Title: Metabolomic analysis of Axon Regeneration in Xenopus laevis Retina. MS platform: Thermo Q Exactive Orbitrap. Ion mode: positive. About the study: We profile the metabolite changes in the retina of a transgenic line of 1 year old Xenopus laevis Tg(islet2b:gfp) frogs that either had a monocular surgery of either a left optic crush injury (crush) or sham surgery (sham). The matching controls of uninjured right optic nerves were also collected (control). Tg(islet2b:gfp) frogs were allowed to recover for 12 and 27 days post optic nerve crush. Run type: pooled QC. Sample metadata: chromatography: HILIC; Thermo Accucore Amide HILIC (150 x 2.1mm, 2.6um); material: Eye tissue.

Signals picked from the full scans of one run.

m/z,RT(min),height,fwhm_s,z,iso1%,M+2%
783.571,3.93,6.1e4,9,-,-,-
522.371,3.93,5.7e4,31,-,-,-
188.164,3.93,5.4e4,14,-,-,-
83.056,3.97,2.2e5,7,-,-,-
516.307,3.97,1.4e5,17,1,32,-
342.130,3.97,1.1e5,30,-,-,-
190.143,3.97,8.3e4,57,-,-,-
85.040,3.97,7.6e4,155,-,-,-
167.063,3.97,5.9e4,8,-,-,-
444.331,3.97,5.2e4,24,-,-,-
454.182,3.97,5.2e4,14,-,-,-
764.521,3.97,4.4e4,9,-,-,-
153.060,3.99,3.7e5,21,-,-,-
502.255,3.99,2.7e5,30,1,29,-
462.224,3.99,2.7e5,34,-,-,-
412.208,3.99,1.7e5,31,-,-,-
226.128,3.99,8.7e4,95,-,-,-
103.125,3.99,8.0e4,40,-,-,-
314.145,3.99,5.8e4,19,-,-,-
217.077,3.99,5.6e4,10,-,-,-
756.552,3.99,4.9e4,6,-,-,-
792.551,3.99,4.9e4,6,-,-,-
208.075,3.99,4.5e4,31,-,-,-
284.322,3.99,4.4e4,11,-,-,-
542.287,4.01,3.2e5,34,1,31,-
345.310,4.01,8.1e4,17,-,-,-
156.102,4.01,4.1e4,19,-,-,-
91.862,4.03,1.1e5,33,-,-,-
315.263,4.03,9.4e4,27,-,-,-
476.240,4.03,4.8e4,25,-,-,-
170.154,4.03,4.2e4,11,-,-,-
115.087,4.05,3.6e5,5,-,-,-
296.208,4.05,2.5e5,5,-,-,-
70.066,4.05,1.1e5,39,-,-,-
73.077,4.05,5.2e4,16,-,-,-
112.112,4.05,4.8e4,25,-,-,-
84.081,4.07,2.5e5,160,-,-,-
362.253,4.07,8.3e4,21,-,-,-
184.144,4.07,7.9e4,24,-,-,-
197.128,4.07,5.7e4,18,-,-,-
192.123,4.07,5.3e4,13,-,-,-
170.117,4.07,5.0e4,20,-,-,-
102.156,4.07,3.8e4,15,-,-,-
382.162,4.09,2.2e5,31,-,-,-
206.175,4.09,9.3e4,10,-,-,-
85.067,4.09,7.2e4,5,-,-,-
194.009,4.09,6.0e4,13,-,-,-
546.281,4.09,5.4e4,22,-,-,-
278.232,4.09,5.2e4,15,-,-,-
572.297,4.11,1.8e5,15,1,39,-
94.053,4.11,1.4e5,122,-,-,-
317.279,4.11,1.2e5,12,-,-,-
524.297,4.11,6.7e4,14,-,-,-
615.339,4.11,6.5e4,17,-,-,-
544.266,4.11,6.1e4,8,-,-,-
110.060,4.11,4.6e4,11,-,-,-
240.144,4.13,8.4e4,73,-,-,-
136.075,4.13,6.8e4,66,-,-,-
144.102,4.13,6.0e4,60,-,-,-
154.122,4.13,5.5e4,26,-,-,-
295.128,4.15,5.0e5,16,1,15,-
422.193,4.15,3.1e5,31,-,-,-
182.128,4.15,2.9e5,24,-,-,-
170.128,4.15,2.1e5,22,-,-,-
83.040,4.15,1.5e5,10,-,-,-
127.086,4.15,1.4e5,59,-,-,-
158.117,4.15,1.4e5,43,-,-,-
172.169,4.15,9.1e4,23,-,-,-
202.185,4.15,8.8e4,8,-,-,-
152.107,4.15,7.6e4,40,-,-,-
204.186,4.15,6.2e4,18,-,-,-
85.067,4.15,5.6e4,5,-,-,-
83.047,4.15,5.5e4,15,-,-,-
131.162,4.15,3.7e4,10,-,-,-
83.057,4.18,2.6e5,6,-,-,-
83.068,4.18,2.1e5,19,-,-,-
138.122,4.18,2.1e5,63,-,-,-
87.056,4.18,1.5e5,33,-,-,-
114.091,4.18,1.5e5,71,-,-,-
220.206,4.18,8.2e4,112,-,-,-
172.133,4.18,7.5e4,58,-,-,-
177.138,4.18,5.0e4,9,-,-,-
96.058,4.20,1.0e5,134,-,-,-
178.143,4.20,8.1e4,10,-,-,-
550.328,4.20,5.9e4,12,-,-,-
234.133,4.20,4.3e4,12,-,-,-
423.196,4.22,9.1e4,30,-,-,-
203.176,4.22,4.1e4,8,-,-,-
240.027,4.24,5.0e4,15,-,-,-
128.118,4.24,4.5e4,9,-,-,-
117.102,4.24,3.9e4,18,-,-,-
73.085,4.24,3.6e4,10,-,-,-
192.138,4.24,3.5e4,11,-,-,-
626.391,4.26,3.0e5,13,1,41,-
296.209,4.26,2.0e5,8,-,-,-
195.098,4.26,1.2e5,9,-,-,-
580.407,4.26,1.1e5,27,-,-,-
224.077,4.26,7.0e4,33,-,-,-
298.206,4.26,6.8e4,6,-,-,-
178.159,4.26,3.7e4,9,-,-,-
